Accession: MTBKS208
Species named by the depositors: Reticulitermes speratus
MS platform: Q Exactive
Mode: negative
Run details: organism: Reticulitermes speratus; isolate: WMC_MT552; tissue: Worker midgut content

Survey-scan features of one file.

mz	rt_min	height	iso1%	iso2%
461.8058	20.25	1.4e4	-	-
300.9022	20.28	1.6e4	-	-
566.7727	20.28	1.4e4	-	-
573.7897	20.28	1.4e4	-	-
464.3140	20.32	3.2e4	-	-
334.9515	20.32	1.8e4	-	-
438.9182	20.32	1.5e4	-	-
496.1570	20.32	1.4e4	-	-
703.2624	20.35	1.9e4	-	-
318.8912	20.35	1.5e4	-	-
416.8812	20.38	1.8e4	-	-
431.8918	20.38	1.5e4	-	-
378.8451	20.40	1.5e4	-	-
322.9877	20.43	1.5e4	-	-
400.9087	20.43	1.4e4	-	-
520.7766	20.48	2.0e4	-	-
502.8583	20.48	1.8e4	-	-
558.7954	20.48	1.4e4	-	-
334.8645	20.50	1.7e4	-	-
453.8574	20.50	1.4e4	-	-
424.8678	20.53	2.2e4	-	-
480.8518	20.53	1.7e4	-	-
585.8199	20.53	1.6e4	-	-
430.8623	20.53	1.4e4	-	-
305.8605	20.53	1.4e4	-	-
601.7942	20.56	1.9e4	-	-
370.9312	20.59	2.4e4	-	-
521.7744	20.59	1.9e4	47	89
480.9895	20.59	1.8e4	-	-
555.7981	20.59	1.5e4	-	-
444.9102	20.59	1.5e4	-	-
466.3299	20.62	1.8e4	-	-
566.7733	20.64	1.7e4	-	-
476.8307	20.64	1.4e4	-	-
355.1011	20.68	1.5e4	-	-
495.8444	20.68	1.4e4	-	-
434.8931	20.71	1.9e4	-	-
608.8098	20.71	1.6e4	-	-
414.9119	20.71	1.4e4	-	-
306.9189	20.74	1.4e4	-	-
440.7916	20.77	2.0e4	-	-
425.8632	20.77	1.7e4	-	-
243.8798	20.80	1.4e4	-	-
357.0612	20.80	1.4e4	-	-
466.3896	20.82	3.2e4	-	-
508.8743	20.82	2.7e4	-	-
473.8380	20.82	2.0e4	-	-
535.8065	20.82	1.4e4	-	-
492.8550	20.82	1.4e4	-	-
410.9346	20.82	1.4e4	-	-
411.8392	20.82	1.4e4	-	-
553.4585	20.85	2.8e4	-	-
308.9069	20.85	1.9e4	-	-
520.8318	20.85	1.8e4	-	-
508.7789	20.85	1.5e4	-	-
283.9293	20.85	1.5e4	-	-
429.8767	20.85	1.4e4	-	-
453.8830	20.90	1.6e4	-	-
487.8106	20.90	1.6e4	-	-
460.8578	20.90	1.6e4	-	-
290.9340	20.90	1.4e4	-	-
348.9401	20.93	1.8e4	-	-
536.8048	20.93	1.8e4	-	-
463.8520	20.93	1.6e4	-	-
451.8671	20.96	1.7e4	-	-
319.9053	20.99	2.0e4	-	-
521.8447	20.99	1.8e4	-	-
346.9243	20.99	1.8e4	-	-
306.9094	20.99	1.7e4	-	-
371.1475	20.99	1.4e4	-	-
340.9072	20.99	1.4e4	-	-
550.7983	21.05	2.0e4	-	-
576.8615	21.05	1.6e4	-	-
602.7928	21.05	1.4e4	-	-
435.8942	21.08	1.5e4	-	-
325.9063	21.10	2.9e4	-	-
469.8657	21.10	1.8e4	-	-
466.8166	21.10	1.7e4	-	-
534.8046	21.10	1.6e4	-	-
304.9582	21.14	1.5e4	-	-
391.8181	21.14	1.4e4	-	-
560.3358	21.16	2.3e4	-	-
523.7742	21.16	1.6e4	-	-
230.9859	21.19	1.6e4	-	-
601.7941	21.22	2.1e4	-	-
316.8965	21.22	1.6e4	-	-
252.9162	21.22	1.4e4	-	-
295.0434	21.25	1.7e4	-	-
542.8223	21.25	1.6e4	-	-
323.0285	21.25	1.4e4	-	-
430.8851	21.25	1.4e4	-	-
585.8200	21.27	1.9e4	-	-
439.8145	21.27	1.7e4	-	-
334.9511	21.30	1.6e4	-	-
416.9275	21.30	1.5e4	-	-
666.4353	21.33	2.3e4	-	-
480.9900	21.33	1.6e4	-	-
254.9396	21.36	1.6e4	-	-
517.1713	21.39	1.8e4	-	-
374.1322	21.43	2.4e4	-	-
429.8764	21.43	1.8e4	-	-
442.1660	21.46	4.0e4	-	-
355.1580	21.46	2.0e4	-	-
404.9180	21.46	1.9e4	-	-
385.8338	21.46	1.7e4	-	-
502.8587	21.51	1.5e4	-	-
340.9072	21.51	1.4e4	-	-
660.7089	21.54	3.6e4	-	-
421.8426	21.54	2.5e4	-	-
451.8677	21.54	2.1e4	-	-
432.8203	21.54	1.9e4	-	-
542.8215	21.57	1.9e4	-	-
447.9231	21.57	1.7e4	-	-
259.9337	21.57	1.5e4	-	-
698.9109	21.59	1.8e4	-	-
376.9228	21.65	2.8e4	-	-
442.8824	21.65	1.8e4	-	-
486.7880	21.65	1.4e4	-	-
400.9087	21.67	1.9e4	-	-
374.8952	21.67	1.7e4	-	-
308.9067	21.67	1.5e4	-	-
271.9711	21.67	1.5e4	-	-
434.8927	21.67	1.4e4	-	-
438.9181	21.70	1.6e4	-	-
511.8179	21.70	1.5e4	-	-
433.3319	21.73	2.5e4	-	-
302.9432	21.73	1.8e4	-	-
459.8050	21.73	1.4e4	-	-
374.8462	21.75	2.1e4	-	-
562.8142	21.75	1.7e4	-	-
348.9284	21.75	1.7e4	-	-
343.8934	21.75	1.7e4	-	-
586.8186	21.75	1.5e4	-	-
343.0451	21.78	1.6e4	-	-
535.8062	21.78	1.5e4	-	-
573.7894	21.78	1.4e4	-	-
306.9190	21.80	1.5e4	-	-
508.7787	21.83	1.6e4	-	-
357.0610	21.83	1.5e4	-	-
521.7744	21.86	1.8e4	-	-
339.0503	21.86	1.7e4	-	-
237.9301	21.86	1.4e4	-	-
484.8699	21.91	1.5e4	-	-
324.9081	21.91	1.4e4	-	-
453.8839	21.91	1.4e4	-	-
495.8442	21.97	1.5e4	-	-
526.8474	21.97	1.5e4	-	-
438.9179	21.97	1.4e4	-	-
379.8775	21.99	1.4e4	-	-
536.8065	22.02	1.7e4	-	-
323.0285	22.12	1.4e4	-	-
472.1755	22.15	2.3e4	-	-
429.1784	22.15	2.1e4	-	-
400.1474	22.15	2.1e4	-	-
468.1813	22.18	2.9e4	-	-
281.2486	22.18	2.7e4	-	-
589.1032	22.18	1.7e4	-	-
540.1638	22.18	1.5e4	-	-
374.8463	22.21	1.7e4	-	-
350.8579	22.24	4.1e4	-	-
353.8553	22.24	2.7e4	-	-
572.7897	22.24	2.1e4	-	-
498.7842	22.24	1.7e4	-	-
338.8752	22.24	1.6e4	-	-
453.8571	22.24	1.5e4	-	-
463.8525	22.24	1.5e4	-	-
364.8694	22.27	1.4e4	-	-
442.8335	22.27	1.4e4	-	-
375.8776	22.30	3.1e4	-	-
562.8128	22.30	1.6e4	-	-
521.8451	22.30	1.6e4	-	-
459.8052	22.30	1.5e4	-	-
505.8349	22.33	2.0e4	-	-
450.8442	22.33	1.9e4	-	-
1043.3347	22.36	2.6e4	-	-
442.8827	22.36	1.6e4	-	-
698.9103	22.36	1.6e4	-	-
502.8580	22.36	1.5e4	-	-
438.9180	22.39	1.9e4	-	-
492.8559	22.39	1.6e4	-	-
703.2624	22.42	1.6e4	-	-
271.9710	22.42	1.4e4	-	-
490.8078	22.45	1.9e4	-	-
489.8282	22.45	1.9e4	-	-
469.8664	22.45	1.6e4	-	-
244.9852	22.48	1.5e4	-	-
265.8508	22.51	2.0e4	-	-
480.9898	22.51	1.4e4	-	-
434.1648	22.59	1.5e4	-	-
371.0049	22.59	1.5e4	-	-
480.1702	22.59	1.4e4	-	-
475.8113	22.61	2.0e4	-	-
430.8854	22.66	2.1e4	-	-
660.7099	22.66	1.5e4	-	-
518.8317	22.69	2.3e4	-	-
445.8322	22.72	1.9e4	-	-
315.0502	22.72	1.5e4	-	-
562.8136	22.72	1.5e4	-	-
405.8486	22.72	1.5e4	-	-
319.9054	22.72	1.4e4	-	-
318.8915	22.77	1.4e4	-	-
422.9447	22.81	1.4e4	-	-
573.7906	22.84	1.4e4	-	-
488.8787	22.87	1.7e4	-	-
410.8121	22.87	1.5e4	-	-
586.8204	22.87	1.4e4	-	-
601.7943	22.90	1.8e4	-	-
535.8056	22.90	1.4e4	-	-
520.7767	22.95	1.6e4	-	-
348.8592	23.01	2.9e4	-	-
261.8510	23.01	2.2e4	-	-
241.9462	23.01	2.2e4	-	-
264.0301	23.01	2.0e4	-	-
469.7806	23.01	1.9e4	-	-
311.8518	23.01	1.8e4	-	-
351.8675	23.01	1.8e4	-	-
353.8556	23.01	1.7e4	-	-
342.8246	23.01	1.7e4	-	-
266.9685	23.01	1.6e4	-	-
432.8201	23.01	1.5e4	-	-
267.8481	23.01	1.4e4	-	-
412.8522	23.01	1.4e4	-	-
406.8474	23.04	1.8e4	-	-
555.7979	23.04	1.5e4	-	-
480.8529	23.04	1.4e4	-	-
424.8682	23.07	2.2e4	-	-
459.8054	23.07	2.1e4	-	-
473.8368	23.07	1.8e4	-	-
361.9707	23.07	1.6e4	-	-
295.0434	23.07	1.6e4	-	-
515.8527	23.07	1.5e4	-	-
466.8165	23.07	1.5e4	-	-
465.8198	23.07	1.4e4	-	-
384.8621	23.13	2.0e4	-	-
627.4954	23.16	4.0e4	-	-
374.8958	23.21	1.4e4	-	-
526.8472	23.21	1.4e4	-	-
523.8494	23.33	2.4e4	-	-
437.9899	23.33	1.4e4	-	-
511.8185	23.35	1.5e4	-	-
348.8698	23.40	1.4e4	-	-
453.8575	23.40	1.4e4	-	-
411.8817	23.47	1.4e4	-	-
305.9176	23.49	1.8e4	-	-
488.8788	23.51	1.7e4	-	-
434.8934	23.51	1.4e4	-	-
703.2627	23.53	1.9e4	-	-
248.9813	23.53	1.6e4	-	-
526.8483	23.62	1.5e4	-	-
677.4512	23.62	1.4e4	-	-
294.8851	23.67	1.9e4	-	-
514.8210	23.67	1.5e4	-	-
452.8479	23.67	1.5e4	-	-
556.7957	23.71	1.5e4	-	-
392.8692	23.74	2.2e4	-	-
476.8309	23.74	1.6e4	-	-
520.8327	23.74	1.4e4	-	-
424.9104	23.77	1.9e4	-	-
370.9311	23.77	1.8e4	-	-
460.8571	23.77	1.4e4	-	-
453.2708	23.79	2.5e4	-	-
669.4584	23.79	2.3e4	-	-
332.8609	23.79	1.4e4	-	-
520.7766	23.81	1.5e4	-	-
572.7901	23.88	1.7e4	-	-
535.8053	23.90	1.5e4	-	-
476.8808	23.90	1.4e4	-	-
334.8650	23.92	1.6e4	-	-
257.9933	23.92	1.4e4	-	-
369.9218	23.92	1.4e4	-	-
318.9069	23.97	1.7e4	-	-
586.8191	23.97	1.6e4	-	-
450.8443	24.00	2.4e4	-	-
264.8832	24.00	1.8e4	-	-
274.8901	24.00	1.4e4	-	-
451.8674	24.00	1.4e4	-	-
336.8797	24.00	1.4e4	-	-
589.7628	24.03	1.5e4	-	-
383.3531	24.06	3.2e4	-	-
343.8937	24.06	1.7e4	-	-
472.9047	24.08	1.4e4	-	-
306.9187	24.10	1.9e4	-	-
539.4421	24.13	3.0e4	-	-
401.8820	24.13	1.9e4	-	-
443.8652	24.13	1.5e4	-	-
411.8816	24.16	1.5e4	-	-
243.8798	24.16	1.4e4	-	-
316.8755	24.19	1.9e4	-	-
547.1540	24.19	1.5e4	-	-
437.9895	24.19	1.4e4	-	-
406.8472	24.22	1.7e4	-	-
555.7984	24.27	1.5e4	-	-
304.9583	24.27	1.4e4	-	-
428.8382	24.30	1.6e4	-	-
332.8493	24.30	1.5e4	-	-
446.8327	24.30	1.4e4	-	-
614.8291	24.33	1.5e4	-	-
703.2627	24.35	1.8e4	-	-
439.8147	24.35	1.5e4	-	-
475.8117	24.38	2.3e4	-	-
300.9023	24.38	1.9e4	-	-
487.8106	24.38	1.7e4	-	-
562.8136	24.40	2.4e4	-	-
485.8395	24.40	1.7e4	-	-
558.7951	24.40	1.7e4	-	-
566.7724	24.44	1.7e4	-	-
480.8518	24.52	1.7e4	-	-
294.9539	24.55	1.4e4	-	-
570.4486	24.58	4.2e4	28	-
502.8582	24.58	1.7e4	-	-
221.8421	24.58	1.6e4	-	-
357.0610	24.58	1.5e4	-	-
488.8793	24.58	1.4e4	-	-
296.8821	24.61	1.5e4	-	-
334.9529	24.61	1.5e4	-	-
500.7843	24.61	1.4e4	-	-
336.8592	24.66	1.8e4	-	-
488.8092	24.66	1.6e4	-	-
364.8691	24.66	1.5e4	-	-
432.8561	24.66	1.5e4	-	-
305.8606	24.66	1.4e4	-	-
369.9217	24.68	1.5e4	-	-
227.8941	24.71	1.4e4	-	-
492.8059	24.74	2.3e4	-	-
343.1244	24.74	1.4e4	-	-
246.9262	24.74	1.4e4	-	-
520.7762	24.77	1.5e4	-	-
459.3282	24.80	1.9e4	-	-
392.8694	24.80	1.7e4	-	-
492.8561	24.80	1.5e4	-	-
535.8063	24.80	1.5e4	-	-
459.8388	24.82	3.0e4	-	-
487.8108	24.82	1.6e4	-	-
473.8368	24.82	1.6e4	-	-
422.9446	24.82	1.5e4	-	-
582.4741	24.85	2.5e4	-	-
607.8120	24.87	1.6e4	-	-
414.9121	24.87	1.5e4	-	-
307.9373	24.89	1.9e4	-	-
414.8605	24.89	1.4e4	-	-
586.8194	24.89	1.4e4	-	-
536.8065	24.89	1.4e4	-	-
484.8702	24.92	2.1e4	-	-
411.8819	24.92	1.9e4	-	-
495.8445	24.92	1.5e4	-	-
508.8743	24.94	2.6e4	-	-
592.8364	24.94	2.2e4	-	-
480.9899	24.94	1.6e4	-	-
657.2576	24.94	1.5e4	-	-
556.7961	24.97	1.8e4	-	-
502.8588	25.00	1.9e4	-	-
348.8699	25.00	1.6e4	-	-
446.8329	25.00	1.4e4	-	-
308.9607	25.06	1.7e4	-	-
439.8147	25.10	1.6e4	-	-
508.7787	25.10	1.5e4	-	-
491.8261	25.10	1.4e4	-	-
431.8918	25.12	1.5e4	-	-
588.7644	25.12	1.4e4	-	-
232.9144	25.15	2.0e4	-	-
301.9341	25.15	1.4e4	-	-
315.0501	25.17	1.5e4	-	-
573.7897	25.17	1.4e4	-	-
451.8672	25.20	1.6e4	-	-
461.8061	25.20	1.4e4	-	-
449.8460	25.24	3.7e4	-	-
520.7767	25.24	1.6e4	-	-
430.8856	25.24	1.6e4	-	-
374.8955	25.24	1.5e4	-	-
437.8148	25.24	1.5e4	-	-
518.8325	25.27	1.4e4	-	-
460.8577	25.33	1.4e4	-	-
283.9293	25.36	1.7e4	-	-
508.7795	25.36	1.6e4	-	-
469.8668	25.41	1.6e4	-	-
556.7966	25.41	1.6e4	-	-
369.9218	25.41	1.5e4	-	-
251.9825	25.44	1.4e4	-	-
404.8476	25.47	1.4e4	-	-
456.8854	25.47	1.4e4	-	-
356.9216	25.50	3.0e4	-	-
442.8828	25.50	1.8e4	-	-
514.8918	25.50	1.4e4	-	-
343.0452	25.50	1.4e4	-	-
608.8113	25.53	2.2e4	-	-
542.8223	25.53	1.6e4	-	-
572.7896	25.53	1.5e4	-	-
555.7982	25.53	1.4e4	-	-
422.9446	25.53	1.4e4	-	-
252.9965	25.55	2.0e4	-	-
257.9594	25.55	1.7e4	-	-
246.9650	25.58	1.6e4	-	-
425.8415	25.58	1.6e4	-	-
457.1193	25.58	1.5e4	-	-
383.1616	25.58	1.4e4	-	-
336.8587	25.58	1.4e4	-	-
297.1530	25.61	1.8e4	-	-
703.2620	25.65	1.8e4	-	-
317.8801	25.68	3.1e4	-	-
470.1970	25.68	2.9e4	-	-
